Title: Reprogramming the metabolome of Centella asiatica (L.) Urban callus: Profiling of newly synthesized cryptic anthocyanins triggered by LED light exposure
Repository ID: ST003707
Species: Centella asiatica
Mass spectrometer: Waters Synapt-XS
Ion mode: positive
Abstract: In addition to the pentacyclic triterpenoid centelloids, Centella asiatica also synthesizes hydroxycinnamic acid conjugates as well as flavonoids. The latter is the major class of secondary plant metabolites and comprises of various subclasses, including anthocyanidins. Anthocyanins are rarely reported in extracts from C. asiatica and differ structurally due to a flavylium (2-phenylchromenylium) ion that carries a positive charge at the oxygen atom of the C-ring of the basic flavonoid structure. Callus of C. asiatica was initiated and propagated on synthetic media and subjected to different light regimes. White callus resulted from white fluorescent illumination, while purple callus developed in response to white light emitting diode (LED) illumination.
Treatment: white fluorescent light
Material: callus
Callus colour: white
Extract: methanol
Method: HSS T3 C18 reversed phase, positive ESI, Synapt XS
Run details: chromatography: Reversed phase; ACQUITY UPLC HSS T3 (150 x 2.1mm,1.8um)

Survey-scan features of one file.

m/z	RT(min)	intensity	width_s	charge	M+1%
548.667	9.35	2.4e2	2	2	63
890.276	9.36	3.8e2	2	1	64
654.305	9.36	4.1e2	3	1	43
585.199	9.36	2.6e2	3	-	-
693.277	9.36	2.1e2	4	1	37
551.159	9.37	3.1e2	3	-	-
401.189	9.37	2.4e2	1	-	-
659.248	9.37	6.5e2	3	1	45
171.166	9.37	3.0e2	13	-	-
660.276	9.37	2.7e2	2	1	30
704.199	9.38	2.7e2	3	-	-
538.186	9.38	2.5e2	2	-	-
548.675	9.38	2.4e2	10	-	-
547.209	9.38	2.3e2	2	-	-
525.218	9.38	1.9e2	2	-	-
584.697	9.38	2.3e2	3	-	-
429.180	9.38	2.2e2	2	-	-
624.286	9.39	3.0e2	1	1	31
451.165	9.39	2.0e2	2	-	-
629.242	9.39	2.3e2	3	1	49
564.408	9.39	2.0e2	1	-	-
559.230	9.39	1.9e2	2	-	-
181.103	9.40	4.0e2	2	-	-
359.166	9.40	2.0e2	2	-	-
340.254	9.40	3.7e2	3	-	-
342.134	9.40	3.1e2	2	-	-
194.137	9.40	2.1e2	3	-	-
551.165	9.41	2.8e2	3	-	-
259.225	9.42	4.4e2	2	-	-
548.169	9.42	4.2e2	10	-	-
200.008	9.42	2.6e2	7	-	-
505.662	9.42	2.2e2	2	-	-
584.699	9.43	5.2e2	5	-	-
661.269	9.43	3.6e2	2	-	-
656.310	9.43	2.1e2	3	-	-
481.176	9.43	4.6e2	1	1	33
187.144	9.43	2.5e2	13	-	-
211.117	9.44	5.2e2	2	-	-
656.328	9.44	2.3e2	2	1	46
535.176	9.45	2.3e2	2	-	-
585.225	9.45	2.0e2	4	-	-
631.249	9.45	1.9e2	2	-	-
631.264	9.45	1.9e2	2	-	-
692.291	9.45	5.9e2	3	1	35
529.251	9.45	2.8e2	1	-	-
585.192	9.46	4.1e2	3	1	33
441.144	9.46	3.9e2	2	-	-
423.122	9.46	3.6e2	2	1	37
670.290	9.46	3.1e2	3	-	-
224.147	9.46	3.1e2	3	-	-
498.220	9.46	2.5e2	3	-	-
603.189	9.46	4.0e2	3	1	23
251.151	9.46	3.7e2	3	-	-
620.224	9.46	3.6e2	2	-	-
670.299	9.46	2.7e2	2	1	48
529.263	9.46	2.2e2	3	-	-
355.135	9.46	2.0e2	3	-	-
423.132	9.46	5.3e2	3	-	-
585.176	9.46	3.7e2	1	-	-
515.217	9.46	2.6e2	2	1	34
620.232	9.46	2.5e2	3	1	41
423.138	9.47	5.8e2	2	-	-
181.066	9.47	5.0e2	3	-	-
669.321	9.48	3.2e2	2	-	-
409.131	9.48	3.4e2	2	-	-
280.121	9.48	2.9e2	3	-	-
515.129	9.49	5.5e2	2	-	-
535.156	9.50	3.7e2	2	-	-
247.192	9.50	3.4e2	5	-	-
194.136	9.50	2.1e2	6	-	-
358.184	9.50	1.9e2	2	-	-
247.190	9.50	4.0e2	8	-	-
410.194	9.50	2.2e2	2	-	-
410.175	9.50	2.1e2	2	-	-
219.122	9.51	3.8e2	3	-	-
537.181	9.51	2.4e2	2	1	36
537.174	9.51	3.9e2	2	-	-
353.175	9.51	4.2e2	2	-	-
568.295	9.51	3.0e2	1	1	33
639.304	9.51	2.2e2	2	-	-
535.147	9.51	2.0e2	2	-	-
661.273	9.52	5.0e2	3	-	-
639.290	9.52	2.2e2	3	-	-
371.184	9.52	4.1e2	3	-	-
662.286	9.52	2.0e2	2	1	38
750.358	9.53	6.8e2	2	-	-
365.216	9.53	2.2e2	3	-	-
662.266	9.53	2.1e2	3	-	-
750.334	9.53	5.3e2	2	-	-
341.168	9.53	4.3e2	2	-	-
751.349	9.53	2.7e2	2	-	-
200.008	9.53	2.5e2	5	-	-
478.308	9.53	2.4e2	3	-	-
936.452	9.53	2.2e2	3	-	-
504.245	9.53	2.0e2	1	-	-
936.432	9.54	3.4e2	2	1	34
505.157	9.54	2.0e2	1	-	-
457.191	9.54	4.3e2	5	1	21
936.416	9.54	3.4e2	2	1	39
509.143	9.55	3.8e2	2	1	37
375.215	9.55	4.4e2	2	-	-
354.317	9.55	3.6e2	8	-	-
480.279	9.55	3.2e2	3	-	-
690.317	9.55	2.9e2	2	-	-
355.180	9.55	2.5e2	2	-	-
721.357	9.55	2.3e2	1	-	-
464.297	9.56	3.7e2	3	-	-
480.298	9.56	3.2e2	3	1	26
411.132	9.56	2.1e2	2	-	-
171.169	9.56	2.0e2	2	-	-
625.171	9.56	5.0e2	3	-	-
625.194	9.56	3.9e2	1	-	-
280.125	9.56	3.2e2	9	-	-
586.184	9.57	3.5e2	2	-	-
765.242	9.58	1.9e2	3	1	64
222.097	9.58	4.6e2	3	-	-
1043.334	9.58	2.8e2	3	1	64
288.090	9.58	2.5e2	2	-	-
1227.353	9.58	2.3e2	3	-	-
1222.410	9.58	2.8e2	3	-	-
737.323	9.58	2.6e2	2	1	43
337.127	9.58	2.1e2	2	-	-
737.294	9.59	2.2e2	1	1	50
362.113	9.59	2.4e2	3	-	-
626.170	9.59	1.9e2	4	-	-
625.179	9.59	5.4e2	3	-	-
1227.375	9.59	2.0e2	4	1	64
480.289	9.60	4.2e2	5	-	-
737.304	9.60	2.3e2	1	-	-
187.146	9.60	2.1e2	4	-	-
402.224	9.60	2.1e2	2	-	-
313.135	9.60	2.1e2	2	-	-
621.243	9.61	2.0e2	1	-	-
224.150	9.61	3.8e2	10	-	-
249.085	9.62	5.9e2	3	-	-
365.194	9.62	5.3e2	1	1	17
290.115	9.62	4.5e2	3	-	-
354.327	9.62	2.4e2	3	-	-
747.258	9.62	2.3e2	2	1	48
688.284	9.62	2.0e2	1	-	-
402.216	9.62	2.0e2	3	-	-
249.083	9.62	6.0e2	3	-	-
690.329	9.62	3.5e2	3	-	-
720.336	9.62	5.6e2	3	1	41
419.230	9.62	2.3e2	2	-	-
411.124	9.62	2.0e2	1	-	-
747.246	9.62	1.9e2	2	-	-
365.188	9.63	2.3e2	1	-	-
750.337	9.64	3.7e2	3	1	58
620.222	9.64	3.6e2	3	1	49
419.215	9.64	3.2e2	4	-	-
371.182	9.64	2.2e2	4	-	-
490.275	9.64	2.8e2	2	-	-
354.315	9.65	2.9e2	2	-	-
603.258	9.65	2.5e2	3	1	42
265.132	9.65	2.0e2	1	-	-
936.436	9.65	3.0e2	2	1	70
402.195	9.65	2.5e2	1	-	-
603.274	9.65	2.4e2	3	1	23
505.167	9.65	2.2e2	2	2	64
598.305	9.66	2.8e2	3	1	51
359.275	9.66	1.9e2	2	-	-
691.284	9.66	2.6e2	3	-	-
419.203	9.66	2.0e2	1	-	-
720.322	9.67	3.1e2	1	-	-
224.153	9.67	2.5e2	1	-	-
688.294	9.67	3.2e2	2	1	59
936.450	9.67	2.8e2	3	-	-
280.120	9.67	2.6e2	4	-	-
174.143	9.68	2.0e2	3	-	-
861.534	9.68	2.0e2	2	1	72
688.315	9.68	3.6e2	2	1	43
431.268	9.68	3.4e2	2	-	-
688.305	9.69	4.3e2	3	1	43
287.083	9.69	3.0e2	2	-	-
359.267	9.69	2.3e2	2	-	-
548.169	9.69	4.5e2	5	2	66
750.351	9.69	4.3e2	2	1	50
729.250	9.69	3.4e2	1	-	-
729.237	9.70	4.2e2	3	-	-
750.334	9.70	2.2e2	2	-	-
889.293	9.70	2.0e2	2	-	-
747.235	9.70	2.2e2	2	-	-
747.257	9.71	2.7e2	3	1	33
200.010	9.71	2.2e2	5	-	-
451.152	9.71	2.0e2	2	-	-
690.324	9.71	5.4e2	2	1	53
437.272	9.71	2.9e2	3	-	-
457.199	9.72	3.1e2	3	1	31
231.099	9.72	2.1e2	2	-	-
354.317	9.72	2.8e2	12	-	-
401.212	9.72	2.3e2	3	-	-
548.679	9.72	2.2e2	2	2	56
452.255	9.72	2.1e2	2	-	-
505.168	9.72	1.9e2	5	-	-
531.203	9.73	4.4e2	3	1	26
531.192	9.73	3.6e2	2	1	34
1151.351	9.74	1.9e2	2	-	-
588.170	9.75	3.9e2	3	1	31
273.194	9.75	2.0e2	2	-	-
